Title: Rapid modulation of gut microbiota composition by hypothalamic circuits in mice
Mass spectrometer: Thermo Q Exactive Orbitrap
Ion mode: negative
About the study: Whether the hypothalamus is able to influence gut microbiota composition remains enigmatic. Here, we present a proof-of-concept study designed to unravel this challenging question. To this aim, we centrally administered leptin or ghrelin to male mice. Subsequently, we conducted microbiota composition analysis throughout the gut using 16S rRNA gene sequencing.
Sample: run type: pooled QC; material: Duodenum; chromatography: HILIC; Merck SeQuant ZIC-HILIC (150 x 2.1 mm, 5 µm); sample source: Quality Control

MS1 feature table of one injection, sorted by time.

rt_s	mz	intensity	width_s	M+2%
1319	91.028	2.6e5	13	-
1319	326.904	1.0e5	160	-
1319	182.997	9.3e4	67	-
1319	126.021	5.8e4	112	-
1319	132.031	4.1e4	58	-
1319	124.042	4.0e4	54	-
1319	214.954	4.0e4	109	-
1319	118.006	3.1e4	19	-
1319	286.970	3.0e4	22	-
1319	254.015	2.5e4	32	-
1322	91.015	2.2e5	26	-
1322	229.006	7.7e4	96	-
1322	313.931	4.9e4	80	-
1322	316.948	4.7e4	51	-
1322	84.010	3.0e4	45	-
1322	315.834	2.8e4	13	-
1322	195.907	2.7e4	22	-
1325	91.027	3.8e5	16	-
1325	113.026	5.2e4	45	-
1325	257.819	4.3e4	131	-
1325	162.895	3.6e4	74	-
1325	333.938	3.2e4	29	-
1329	161.844	6.8e4	147	-
1329	193.036	3.5e4	26	-
1332	116.908	4.3e4	83	-
1332	148.045	3.0e4	35	-
1332	292.987	2.9e4	99	-
1332	175.026	2.5e4	45	-
1332	194.083	2.0e4	13	-
1335	159.067	3.4e4	83	-
1335	196.921	3.1e4	45	-
1335	403.307	2.9e4	48	-
1338	178.921	4.6e4	141	-
1338	155.875	4.3e4	115	-
1338	68.014	3.3e4	51	-
1341	122.026	1.5e5	260	-
1341	103.041	1.4e5	495	-
1345	91.028	4.0e5	19	-
1345	129.057	2.4e5	755	-
1345	213.911	8.1e4	83	-
1345	166.834	8.0e4	170	-
1345	163.874	5.4e4	102	-
1345	176.844	4.4e4	26	-
1345	411.881	3.4e4	26	-
1348	90.028	1.2e5	508	-
1348	92.929	6.0e4	67	-
1348	292.896	4.5e4	48	-
1348	127.941	4.3e4	99	-
1351	92.035	1.4e5	540	-
1351	90.991	1.1e5	45	-
1351	144.925	5.2e4	71	-
1354	90.981	4.0e5	80	-
1354	127.016	1.9e5	617	-
1354	168.837	1.2e5	32	-
1354	197.853	9.6e4	38	-
1354	98.026	8.3e4	145	-
1354	174.830	3.6e4	38	-
1354	163.930	3.3e4	61	-
1358	170.834	1.7e5	42	-
1358	172.831	9.2e4	29	-
1358	195.856	9.0e4	35	-
1358	163.841	7.2e4	80	-
1358	199.851	5.4e4	29	-
1358	125.037	2.9e4	19	-
1361	146.940	2.7e5	749	-
1361	88.005	5.6e4	360	-
1361	128.879	4.5e4	96	-
1361	213.917	4.0e4	90	-
1361	154.997	3.6e4	32	-
1361	194.989	3.6e4	26	-
1361	264.934	3.5e4	48	-
1364	102.950	5.0e4	42	-
1364	386.841	3.8e4	35	-
1367	132.869	6.0e5	418	-
1367	87.009	5.5e5	360	-
1367	91.027	3.9e5	22	-
1367	258.916	1.7e5	218	-
1367	158.848	1.6e5	170	-
1367	136.911	6.2e4	45	-
1367	96.010	5.4e4	212	-
1367	138.861	3.0e4	19	-
1370	168.888	1.4e5	80	-
1370	143.866	1.3e5	96	-
1370	182.998	1.0e5	106	-
1370	275.906	9.1e4	119	-
1370	225.000	7.4e4	64	-
1370	188.950	7.0e4	112	-
1370	255.822	5.8e4	151	-
1370	375.276	4.0e4	58	-
1370	135.922	3.5e4	61	-
1370	320.887	3.2e4	19	-
1370	216.885	3.1e4	29	-
1370	173.966	2.9e4	16	-
1370	147.971	2.8e4	16	-
1370	177.906	2.6e4	19	-
1374	129.938	3.3e4	29	-
1374	302.942	3.0e4	19	-
1374	224.042	2.8e4	38	-
1377	90.980	2.8e5	45	-
1377	94.973	1.4e5	505	-
